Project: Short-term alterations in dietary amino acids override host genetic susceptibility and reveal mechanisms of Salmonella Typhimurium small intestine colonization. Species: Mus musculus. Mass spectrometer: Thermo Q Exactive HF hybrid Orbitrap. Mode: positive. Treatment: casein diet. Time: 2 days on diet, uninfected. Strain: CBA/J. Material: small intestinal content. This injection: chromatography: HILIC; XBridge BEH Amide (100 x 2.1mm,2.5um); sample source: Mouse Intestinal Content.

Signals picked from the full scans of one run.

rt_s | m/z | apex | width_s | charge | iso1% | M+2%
394 | 733.3514 | 6.7e5 | 5 | - | - | -
394 | 242.1192 | 5.4e5 | 6 | - | - | -
394 | 510.2326 | 4.4e5 | 5 | - | - | -
395 | 462.2322 | 2.1e6 | 8 | 1 | 22 | -
395 | 273.0879 | 6.7e5 | 6 | - | - | -
395 | 267.1339 | 7.1e5 | 6 | 1 | 19 | -
395 | 431.2695 | 8.9e5 | 6 | 1 | 14 | -
395 | 359.1324 | 8.2e5 | 5 | 1 | 22 | -
395 | 455.2400 | 4.8e5 | 6 | - | - | -
396 | 251.1060 | 2.1e6 | 6 | - | - | -
396 | 354.1634 | 1.2e6 | 10 | - | - | -
396 | 397.1693 | 5.9e5 | 5 | - | - | -
396 | 500.3554 | 4.8e5 | 11 | - | - | -
396 | 482.2221 | 4.8e5 | 4 | 1 | 21 | -
396 | 407.2652 | 7.9e5 | 5 | 1 | 28 | -
396 | 337.1505 | 7.5e5 | 6 | 1 | 21 | -
396 | 201.1234 | 4.6e5 | 5 | - | - | -
396 | 312.1528 | 2.5e6 | 9 | 1 | 15 | -
396 | 401.2870 | 7.8e5 | 6 | 1 | 18 | -
396 | 504.3179 | 5.8e5 | 8 | - | - | -
396 | 187.0789 | 5.0e5 | 3 | - | - | -
396 | 427.2551 | 2.0e6 | 14 | - | - | -
397 | 440.2503 | 1.3e6 | 9 | - | - | -
397 | 468.2428 | 9.7e5 | 8 | 1 | 20 | -
397 | 345.2131 | 7.6e5 | 6 | 1 | 17 | -
397 | 378.1677 | 5.9e5 | 7 | 1 | 13 | -
397 | 417.2342 | 5.4e5 | 13 | 1 | 22 | -
397 | 173.1286 | 5.0e5 | 4 | - | - | -
397 | 283.1263 | 4.6e5 | 4 | - | - | -
397 | 334.1971 | 5.8e5 | 4 | - | - | -
397 | 182.0813 | 5.4e5 | 7 | - | - | -
398 | 441.2343 | 1.9e6 | 7 | 1 | 23 | -
398 | 375.1873 | 1.4e6 | 5 | - | - | -
398 | 120.0807 | 5.5e5 | 6 | - | - | -
398 | 244.0792 | 7.8e5 | 6 | - | - | -
398 | 198.0973 | 3.0e6 | 3 | 1 | 7 | -
398 | 346.1971 | 1.4e6 | 6 | 1 | 20 | -
398 | 180.0867 | 8.2e5 | 4 | - | - | -
398 | 446.2608 | 3.4e6 | 4 | 1 | 19 | -
398 | 344.1815 | 3.2e6 | 6 | 1 | 17 | -
398 | 290.1710 | 3.1e6 | 7 | 1 | 13 | -
398 | 332.1815 | 2.5e6 | 10 | 1 | 17 | -
398 | 324.1554 | 1.3e6 | 4 | 1 | 15 | -
398 | 884.4379 | 1.2e6 | 4 | 2 | 77 | -
398 | 587.3398 | 9.8e5 | 5 | - | - | -
398 | 895.4292 | 8.0e5 | 3 | 2 | 90 | -
398 | 403.2186 | 7.2e5 | 8 | - | - | -
398 | 510.3034 | 5.4e5 | 5 | - | - | -
398 | 415.2185 | 4.9e5 | 7 | 1 | 21 | -
398 | 405.2343 | 4.8e5 | 6 | - | - | -
399 | 302.1710 | 2.1e6 | 7 | 1 | 15 | -
399 | 366.1659 | 1.2e6 | 5 | - | - | -
399 | 489.2549 | 8.1e5 | 8 | 1 | 27 | -
399 | 280.1291 | 7.9e5 | 4 | - | - | -
399 | 276.1441 | 6.7e5 | 8 | 1 | 16 | -
399 | 343.1975 | 6.1e5 | 24 | - | - | -
399 | 906.4200 | 5.0e5 | 4 | 2 | 113 | -
399 | 609.3222 | 4.7e5 | 6 | 1 | 24 | -
399 | 357.2131 | 1.0e6 | 7 | 1 | 21 | -
399 | 396.1765 | 4.9e5 | 4 | - | - | -
399 | 247.1289 | 1.6e6 | 5 | 1 | 14 | -
399 | 310.1760 | 2.8e6 | 11 | 1 | 15 | -
399 | 205.0569 | 7.5e5 | 6 | - | - | -
400 | 461.2604 | 1.3e6 | 4 | 1 | 20 | -
400 | 551.2993 | 8.2e5 | 6 | 2 | 68 | -
400 | 474.2558 | 6.3e5 | 6 | - | - | -
400 | 278.1169 | 6.2e5 | 5 | - | - | -
400 | 173.0922 | 5.5e5 | 6 | - | - | -
400 | 346.1372 | 4.6e5 | 6 | - | - | -
400 | 620.2952 | 4.4e5 | 4 | - | - | -
400 | 618.3086 | 1.3e6 | 8 | 2 | 75 | -
400 | 607.3179 | 6.2e5 | 8 | 2 | 60 | -
400 | 150.0584 | 4.3e5 | 5 | - | - | -
400 | 349.1504 | 1.4e6 | 4 | 1 | 17 | -
400 | 340.1478 | 6.5e5 | 5 | 1 | 14 | -
400 | 245.0769 | 4.6e5 | 4 | - | - | -
401 | 616.3664 | 4.7e5 | 5 | - | - | -
401 | 207.0799 | 3.2e6 | 4 | - | - | -
401 | 359.2287 | 7.3e5 | 6 | 1 | 20 | -
401 | 333.1555 | 2.1e6 | 4 | 1 | 19 | -
401 | 387.2236 | 9.5e5 | 10 | - | - | -
401 | 229.0618 | 1.1e6 | 3 | - | - | -
401 | 129.1022 | 7.2e5 | 5 | - | - | -
401 | 562.2902 | 6.1e5 | 7 | 1 | 21 | -
401 | 694.3881 | 4.8e5 | 7 | 1 | 35 | -
402 | 260.1605 | 1.6e6 | 5 | 1 | 13 | -
402 | 371.1324 | 6.0e5 | 4 | 1 | 24 | -
402 | 666.3432 | 4.9e5 | 3 | 1 | 32 | -
402 | 629.3002 | 4.1e5 | 10 | 1 | 36 | -
402 | 498.3397 | 8.0e5 | 11 | 1 | 27 | -
402 | 353.1794 | 5.1e5 | 4 | - | - | -
402 | 334.1395 | 2.5e6 | 4 | 1 | 19 | -
402 | 251.1060 | 1.8e6 | 4 | - | - | -
402 | 381.2106 | 6.8e5 | 4 | 1 | 19 | -
402 | 376.1477 | 5.4e5 | 4 | 1 | 37 | -
402 | 141.0659 | 4.2e5 | 6 | - | - | -
403 | 282.1424 | 1.3e6 | 4 | 1 | 12 | -
403 | 410.2010 | 5.0e5 | 6 | - | - | -
403 | 252.0777 | 4.6e5 | 4 | - | - | -
403 | 362.1919 | 9.7e5 | 8 | 1 | 18 | -
